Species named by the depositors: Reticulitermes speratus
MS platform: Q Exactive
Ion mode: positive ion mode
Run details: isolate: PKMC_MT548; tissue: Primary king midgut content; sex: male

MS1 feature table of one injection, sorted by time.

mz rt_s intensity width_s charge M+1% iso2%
605.406 362 4.7e4 10 - - -
700.394 363 8.2e4 10 - - -
352.153 363 5.1e4 8 - - -
437.177 363 3.8e4 8 - - -
278.248 363 3.7e4 10 - - -
438.210 363 3.6e4 8 - - -
500.247 363 3.3e4 11 - - -
387.163 363 3.1e4 11 - - -
445.106 363 3.0e4 8 - - -
318.887 363 3.0e4 18 - - -
346.939 363 2.6e4 39 - - -
289.954 363 2.5e4 35 - - -
236.907 363 2.3e4 89 - - -
446.162 365 7.8e4 8 - - -
744.420 365 5.8e4 8 - - -
355.876 365 5.7e4 21 - - -
462.184 365 5.1e4 8 - - -
583.393 365 4.4e4 10 - - -
508.177 365 3.9e4 8 - - -
465.171 365 3.5e4 11 - - -
463.192 365 3.3e4 11 - - -
448.157 365 3.0e4 8 - - -
414.123 365 2.5e4 8 - - -
332.911 365 2.3e4 22 - - -
369.928 365 2.1e4 14 - - -
287.889 368 4.5e4 10 - - -
561.380 368 4.1e4 10 2 81 -
805.473 368 3.2e4 8 - - -
396.311 368 2.8e4 15 - - -
324.253 370 4.9e4 10 - - -
469.364 370 4.6e4 9 - - -
660.274 370 2.3e4 45 - - -
539.367 372 6.8e4 11 - - -
517.354 374 6.4e4 10 2 48 -
343.154 374 2.4e4 18 - - -
294.243 376 4.2e4 15 - - -
388.342 376 2.9e4 11 - - -
360.181 376 2.6e4 18 - - -
680.459 376 2.3e4 10 - - -
437.374 378 7.4e4 27 1 33 -
429.240 378 6.9e4 21 1 24 -
355.263 378 3.8e4 9 - - -
473.327 380 6.3e4 10 2 49 -
304.266 380 5.2e4 34 - - -
445.340 380 4.6e4 18 - - -
636.432 380 3.5e4 6 - - -
341.905 380 3.2e4 14 - - -
304.307 380 2.4e4 39 - - -
267.195 380 2.4e4 10 - - -
436.342 382 5.3e4 16 - - -
592.406 382 3.1e4 10 - - -
304.193 382 2.3e4 71 - - -
296.258 382 2.3e4 27 - - -
451.314 383 3.6e4 8 - - -
304.234 383 2.9e4 20 - - -
761.220 383 2.2e4 17 - - -
293.211 384 3.9e4 7 - - -
317.211 384 3.4e4 10 - - -
548.380 386 4.4e4 10 - - -
504.353 386 4.0e4 10 - - -
429.301 386 2.6e4 9 - - -
261.917 386 2.5e4 80 - - -
840.568 388 2.9e4 9 - - -
304.006 388 2.3e4 68 - - -
404.888 388 2.2e4 68 - - -
288.253 390 8.5e4 10 - - -
796.541 390 4.5e4 8 - - -
360.192 390 2.4e4 63 - - -
274.274 392 5.5e4 13 - - -
752.516 394 4.9e4 8 - - -
350.947 394 2.6e4 57 - - -
388.342 396 3.5e4 8 - - -
708.489 396 3.0e4 10 - - -
338.907 396 2.5e4 35 - - -
352.321 398 3.7e4 18 - - -
527.859 399 2.5e4 62 - - -
664.463 399 2.3e4 8 - - -
280.263 400 3.8e4 10 - - -
304.189 400 2.5e4 71 - - -
256.227 402 3.7e4 13 - - -
467.385 402 3.3e4 10 - - -
294.243 402 3.2e4 7 - - -
256.300 402 2.9e4 14 - - -
316.002 406 3.1e4 69 - - -
681.253 408 2.2e4 39 - - -
304.266 410 5.3e4 41 - - -
303.232 410 2.8e4 16 - - -
316.940 412 2.7e4 24 - - -
244.227 413 6.3e4 9 - - -
291.991 413 3.4e4 22 - - -
294.264 413 2.1e4 8 - - -
313.143 415 4.2e4 11 - - -
423.358 415 3.5e4 11 - - -
274.274 416 6.5e4 14 - - -
360.192 416 2.1e4 27 - - -
414.270 418 2.8e4 58 - - -
299.269 418 2.3e4 13 - - -
833.241 419 2.3e4 15 - - -
366.300 421 2.9e4 22 - - -
513.843 423 2.7e4 61 - - -
392.994 423 2.1e4 10 - - -
317.211 425 4.4e4 7 - - -
368.316 425 3.8e4 14 - - -
306.243 425 2.4e4 13 - - -
286.238 427 5.0e4 10 - - -
271.206 427 4.7e4 13 - - -
271.227 427 4.4e4 9 - - -
269.211 427 4.1e4 12 - - -
354.879 427 2.3e4 25 - - -
366.865 430 2.9e4 125 - - -
374.865 430 2.5e4 23 - - -
320.868 430 2.3e4 110 - - -
432.280 430 2.1e4 32 - - -
336.202 433 2.4e4 34 - - -
282.905 433 2.3e4 12 - - -
303.115 434 2.8e4 22 - - -
301.141 436 3.1e4 8 - - -
425.374 438 8.6e4 10 - - -
390.321 438 2.1e4 25 - - -
356.076 440 2.2e4 57 - - -
324.253 442 3.9e4 11 - - -
960.596 442 2.8e4 14 - - -
320.944 442 2.1e4 52 - - -
437.374 442 2.1e4 14 - - -
307.226 444 4.4e4 14 - - -
404.817 444 2.7e4 34 - - -
406.817 444 2.2e4 31 - - -
687.201 444 2.2e4 50 - - -
298.877 445 2.8e4 74 - - -
371.316 445 2.1e4 143 - - -
309.948 450 3.5e4 54 - - -
555.354 450 3.2e4 35 - - -
304.305 450 3.1e4 68 - - -
340.285 452 6.6e4 13 - - -
285.242 452 2.1e4 30 - - -
242.284 453 8.1e4 13 - - -
301.141 453 5.0e4 14 - - -
477.223 453 4.0e4 43 - - -
453.369 453 3.8e4 18 - - -
574.395 453 3.1e4 10 - - -
317.115 453 2.8e4 11 - - -
316.940 453 2.1e4 56 - - -
548.302 455 8.9e4 11 - - -
531.252 455 8.5e4 11 - - -
581.199 455 8.0e4 11 - - -
534.252 455 7.9e4 8 - - -
537.310 455 7.2e4 11 - - -
566.326 455 7.2e4 12 - - -
573.304 455 7.1e4 11 - - -
513.259 455 6.9e4 12 - - -
560.204 455 6.9e4 8 - - -
518.280 455 6.6e4 11 - - -
392.315 455 6.5e4 15 - - -
488.246 455 5.7e4 11 - - -
583.196 455 5.3e4 8 - - -
477.252 455 5.2e4 11 - - -
339.268 455 4.9e4 11 - - -
581.234 455 4.9e4 12 - - -
528.265 455 4.8e4 8 - - -
431.256 455 4.3e4 9 - - -
872.543 455 4.2e4 17 - - -
456.308 455 4.2e4 11 - - -
498.343 455 4.0e4 8 - - -
445.254 455 3.0e4 9 - - -
468.332 455 2.5e4 8 - - -
545.302 455 2.2e4 8 - - -
678.453 455 2.2e4 9 - - -
288.217 455 2.1e4 32 - - -
503.256 458 8.4e4 11 - - -
495.290 458 4.6e4 8 - - -
634.427 458 3.8e4 20 2 79 -
281.247 458 2.7e4 18 - - -
656.440 458 2.4e4 17 - - -
384.838 460 3.0e4 28 - - -
355.106 460 2.2e4 39 - - -
320.256 463 3.1e4 11 - - -
287.888 463 3.0e4 14 - - -
318.240 463 2.7e4 17 - - -
404.888 463 2.4e4 55 - - -
361.994 465 2.7e4 150 - - -
320.944 467 2.8e4 51 - - -
273.185 467 2.6e4 49 - - -
360.192 467 2.1e4 55 - - -
590.401 469 7.7e4 18 2 53 -
378.249 469 4.9e4 9 - - -
361.222 469 4.6e4 7 - - -
368.316 469 3.9e4 9 - - -
475.330 472 8.4e4 8 1 29 -
582.331 472 2.8e4 16 - - -
254.212 472 2.2e4 8 - - -
832.241 472 2.2e4 51 - - -
568.387 474 6.6e4 22 2 75 -
425.915 474 3.1e4 34 - - -
238.907 474 2.4e4 41 - - -
303.232 476 5.9e4 8 - - -
626.357 476 4.7e4 18 - - -
279.232 476 3.5e4 31 - - -
605.908 476 2.6e4 7 - - -
474.136 476 2.4e4 20 - - -
343.174 476 2.1e4 12 - - -
583.393 477 4.6e4 9 2 51 -
289.954 477 2.2e4 14 - - -
670.384 479 4.4e4 16 - - -
524.863 479 4.2e4 24 - - -
441.368 479 3.9e4 9 - - -
561.380 481 8.8e4 13 2 45 -
714.410 481 4.7e4 15 - - -
309.164 481 2.7e4 55 - - -
854.547 483 3.1e4 13 - - -
300.290 483 3.0e4 11 - - -
319.227 483 2.3e4 13 - - -
299.200 483 2.1e4 12 - - -
502.349 485 8.7e4 13 2 50 -
524.361 485 6.4e4 20 - - -
810.521 487 7.5e4 11 1 39 -
399.251 487 7.1e4 10 - - -
275.237 489 6.5e4 10 - - -
226.012 489 2.8e4 55 - - -
304.303 489 2.7e4 24 - - -
277.939 489 2.3e4 42 - - -
323.932 491 2.4e4 36 - - -
480.335 492 8.1e4 14 2 76 -
481.400 492 6.3e4 16 - - -
273.221 492 4.2e4 12 - - -
499.205 492 3.0e4 24 - - -
458.322 494 5.1e4 18 2 73 -
304.266 494 4.7e4 48 - - -
316.002 494 3.7e4 40 - - -
527.859 494 3.0e4 31 - - -
309.948 494 2.8e4 32 - - -
315.141 494 2.6e4 54 - - -
311.930 494 2.2e4 39 - - -
320.869 497 3.4e4 18 - - -
390.321 497 3.3e4 10 - - -
260.194 497 3.1e4 22 - - -
459.134 497 2.4e4 60 - - -
246.170 497 2.4e4 47 - - -
346.975 497 2.2e4 43 - - -
335.222 497 2.2e4 45 - - -
420.787 499 5.9e4 9 - - -
520.333 499 4.7e4 252 - - -
676.298 499 3.5e4 63 - - -
272.938 499 2.6e4 39 - - -
366.300 501 4.2e4 13 - - -
325.921 501 2.3e4 67 - - -
436.309 503 3.6e4 22 - - -
694.474 503 2.6e4 18 - - -
226.159 503 2.4e4 40 - - -
810.558 505 4.8e4 19 - - -
854.584 505 4.4e4 15 - - -
314.943 505 4.3e4 26 - - -
295.227 505 4.1e4 15 - - -
277.216 505 2.9e4 15 - - -
338.907 505 2.5e4 31 - - -
652.412 507 8.1e4 972 - - -
512.331 507 5.0e4 13 - - -
609.389 507 4.0e4 22 - - -
236.957 507 3.9e4 61 - - -
311.946 507 3.1e4 25 - - -
562.395 507 2.9e4 13 - - -
357.236 508 5.0e4 55 - - -
358.995 508 2.8e4 66 - - -
759.223 510 5.1e4 25 - - -
339.131 510 4.3e4 43 - - -
276.217 510 4.0e4 57 - - -
341.904 510 3.2e4 25 - - -
323.931 510 2.7e4 11 - - -
243.043 510 2.5e4 78 - - -
766.532 512 8.9e4 17 - - -
287.074 512 6.9e4 801 - - -
423.777 512 6.6e4 51 - - -
237.164 512 6.0e4 59 - - -
336.909 512 4.7e4 17 - - -
480.234 512 4.7e4 15 - - -
234.947 512 3.9e4 49 - - -
263.237 512 2.7e4 29 - - -
229.005 512 2.3e4 35 - - -
274.939 514 6.0e4 172 - - -
370.259 514 5.5e4 8 - - -
303.115 514 3.3e4 55 - - -
288.253 514 2.7e4 8 - - -
297.082 514 2.4e4 26 - - -
373.963 516 5.7e4 47 - - -
289.063 516 5.6e4 237 - - -
334.960 516 4.8e4 37 - - -
397.331 516 4.0e4 34 - - -
318.908 516 3.9e4 43 - - -
301.891 516 3.4e4 28 - - -
316.940 516 3.4e4 25 - - -
352.321 516 2.9e4 9 - - -
722.505 518 8.4e4 14 - - -
446.291 518 8.1e4 31 - - -
357.927 518 5.6e4 62 - - -
343.165 518 5.4e4 120 - - -
269.211 518 4.4e4 21 - - -
261.959 518 3.2e4 14 - - -
380.017 518 2.7e4 37 - - -
272.011 518 2.1e4 47 - - -
231.971 520 8.8e4 562 - - -
362.991 520 7.6e4 28 - - -
650.447 520 7.0e4 30 - - -
696.438 520 6.3e4 68 - - -
317.985 520 5.7e4 49 - - -
318.153 520 4.5e4 67 - - -
499.205 520 3.7e4 28 - - -
250.956 522 5.2e4 53 - - -
573.900 522 4.7e4 51 - - -
393.065 522 3.9e4 16 - - -
359.947 522 3.2e4 33 - - -
274.018 522 2.9e4 23 - - -
295.227 525 7.2e4 7 - - -
311.013 525 6.4e4 49 - - -
738.501 525 5.7e4 14 - - -
694.473 525 5.2e4 22 - - -
302.971 525 4.8e4 64 - - -
395.277 525 4.7e4 53 - - -
366.865 525 4.3e4 25 - - -
277.939 525 3.0e4 41 - - -
307.977 526 8.4e4 36 - - -
259.966 526 6.4e4 69 - - -
331.974 526 6.2e4 125 - - -
272.997 526 4.4e4 37 - - -
309.948 528 3.6e4 75 - - -
333.335 530 8.9e4 13 - - -
518.369 530 5.7e4 51 - - -
355.284 530 5.3e4 26 - - -
686.202 530 4.8e4 27 - - -
319.227 530 4.6e4 11 - - -
255.944 530 4.3e4 48 - - -
297.242 530 4.2e4 49 - - -
354.932 530 3.9e4 45 - - -
322.029 530 2.9e4 27 - - -
385.991 530 2.9e4 17 - - -
311.945 530 2.7e4 20 - - -
296.971 532 4.3e4 28 - - -
252.980 532 4.1e4 45 - - -
609.389 532 3.8e4 19 - - -
653.414 532 3.6e4 18 - - -
371.280 532 3.4e4 18 - - -
247.086 532 3.0e4 25 - - -
326.920 532 2.6e4 131 - - -
224.012 532 2.2e4 79 - - -
226.159 532 2.1e4 23 - - -
352.306 534 7.3e4 8 - - -
273.094 534 5.7e4 81 - - -
325.920 534 2.8e4 14 - - -
251.047 534 2.7e4 23 - - -
606.421 536 6.9e4 45 - - -
494.250 536 6.0e4 146 - - -
269.210 536 5.4e4 8 - - -
277.216 536 4.2e4 15 - - -
315.180 536 4.1e4 8 - - -
317.209 538 4.7e4 12 - - -
251.200 538 3.0e4 14 - - -
246.946 538 3.0e4 20 - - -
272.938 538 2.9e4 18 - - -
416.268 540 8.2e4 8 - - -
271.154 540 6.8e4 8 - - -
474.343 540 6.1e4 20 - - -
477.223 540 5.0e4 37 - - -
480.234 540 4.3e4 23 - - -
336.311 540 3.1e4 8 - - -
261.959 540 2.8e4 62 - - -
430.317 540 2.4e4 29 - - -
236.977 540 2.4e4 37 - - -
384.311 540 2.2e4 8 - - -
335.222 540 2.1e4 56 - - -
389.112 542 4.4e4 8 - - -
512.330 542 4.2e4 25 - - -
271.227 542 3.1e4 8 - - -
288.253 542 2.7e4 8 - - -
297.082 542 2.3e4 18 - - -
562.395 544 5.4e4 31 - - -
366.300 548 3.0e4 13 - - -
291.232 548 2.4e4 24 - - -
780.511 551 4.7e4 14 - - -
369.125 551 2.7e4 16 - - -
460.294 553 8.3e4 9 - - -
298.274 553 5.0e4 9 - - -
304.234 553 2.8e4 18 - - -
545.870 553 2.5e4 28 - - -
440.268 555 2.8e4 8 - - -
234.947 555 2.7e4 45 - - -
424.342 558 3.9e4 14 - - -
368.316 558 2.7e4 11 - - -
386.254 558 2.4e4 54 - - -
287.236 558 2.4e4 11 - - -
555.354 558 2.2e4 41 - - -
490.818 560 2.4e4 27 - - -
271.144 560 2.4e4 27 - - -
362.878 560 2.4e4 81 - - -
260.194 560 2.2e4 59 - - -
318.227 560 2.2e4 95 - - -
504.320 563 7.5e4 10 - - -
451.390 563 3.6e4 9 - - -
917.573 563 2.1e4 63 - - -
664.464 566 6.5e4 10 - - -
548.347 569 5.5e4 9 - - -
334.251 569 3.5e4 18 - - -
750.500 571 3.7e4 10 - - -
